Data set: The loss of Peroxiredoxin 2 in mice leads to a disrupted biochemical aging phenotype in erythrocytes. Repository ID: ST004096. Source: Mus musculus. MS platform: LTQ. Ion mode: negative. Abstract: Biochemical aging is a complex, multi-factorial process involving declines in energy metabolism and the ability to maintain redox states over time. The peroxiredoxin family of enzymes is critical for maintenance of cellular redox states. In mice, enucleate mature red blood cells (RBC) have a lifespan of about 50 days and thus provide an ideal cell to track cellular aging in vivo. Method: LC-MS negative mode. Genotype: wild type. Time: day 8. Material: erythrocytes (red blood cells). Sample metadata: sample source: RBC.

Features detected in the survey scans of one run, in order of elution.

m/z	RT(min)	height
431.6	0.69	1.4e4
768.1	0.69	1.3e4
460.2	0.69	1.3e4
360.8	0.69	1.2e4
444.7	0.69	1.2e4
599.0	0.69	1.2e4
439.7	0.69	1.2e4
750.5	0.69	1.2e4
116.1	0.69	1.2e4
817.7	0.69	1.2e4
424.8	0.69	1.1e4
808.6	0.69	1.1e4
169.1	0.69	1.1e4
104.2	0.69	1.1e4
319.6	0.69	9.2e3
189.1	0.70	1.6e4
856.2	0.70	1.5e4
614.3	0.70	1.5e4
762.2	0.70	1.5e4
459.6	0.70	1.5e4
615.8	0.70	1.5e4
543.3	0.70	1.4e4
584.8	0.70	1.4e4
502.6	0.70	1.4e4
750.9	0.70	1.4e4
761.0	0.70	1.3e4
667.9	0.70	1.2e4
737.6	0.70	1.2e4
168.1	0.70	1.2e4
763.5	0.70	1.2e4
330.8	0.70	1.1e4
729.9	0.70	1.1e4
822.7	0.70	1.1e4
929.0	0.70	1.0e4
315.0	0.70	8.0e3
701.8	0.70	1.6e4
599.5	0.70	1.5e4
667.0	0.70	1.5e4
434.9	0.70	1.5e4
784.6	0.70	1.5e4
551.9	0.70	1.4e4
782.3	0.70	1.4e4
803.9	0.70	1.4e4
826.4	0.70	1.4e4
592.5	0.70	1.4e4
148.4	0.70	1.3e4
876.0	0.70	1.2e4
757.9	0.70	1.2e4
497.7	0.70	1.2e4
949.7	0.70	1.2e4
108.1	0.70	1.1e4
821.6	0.70	9.9e3
834.5	0.71	1.6e4
739.5	0.71	1.5e4
548.8	0.71	1.5e4
726.8	0.71	1.5e4
753.3	0.71	1.5e4
471.8	0.71	1.5e4
848.2	0.71	1.4e4
792.5	0.71	1.4e4
779.8	0.71	1.4e4
862.7	0.71	1.3e4
717.9	0.71	1.3e4
889.1	0.71	1.1e4
867.9	0.71	1.1e4
481.9	0.71	1.0e4
758.8	0.71	9.5e3
839.9	0.71	9.5e3
902.3	0.71	8.2e3
755.7	0.72	1.6e4
331.8	0.72	1.6e4
719.5	0.72	1.6e4
704.5	0.72	1.5e4
664.0	0.72	1.5e4
559.3	0.72	1.5e4
846.7	0.72	1.4e4
764.4	0.72	1.3e4
649.4	0.72	1.2e4
775.5	0.72	1.1e4
545.1	0.72	9.4e3
870.9	0.72	9.3e3
607.8	0.73	1.5e4
604.9	0.73	1.5e4
466.1	0.73	1.4e4
337.8	0.73	1.4e4
323.9	0.73	1.4e4
382.5	0.73	1.4e4
618.9	0.73	1.3e4
567.3	0.73	1.3e4
397.6	0.73	1.3e4
513.1	0.73	1.3e4
825.7	0.73	1.2e4
765.8	0.73	1.1e4
527.5	0.73	1.0e4
809.5	0.73	8.5e3
865.5	0.73	1.3e4
162.1	0.73	8.4e3
266.3	0.73	7.3e3
312.1	0.74	1.2e4
155.1	0.74	4.9e3
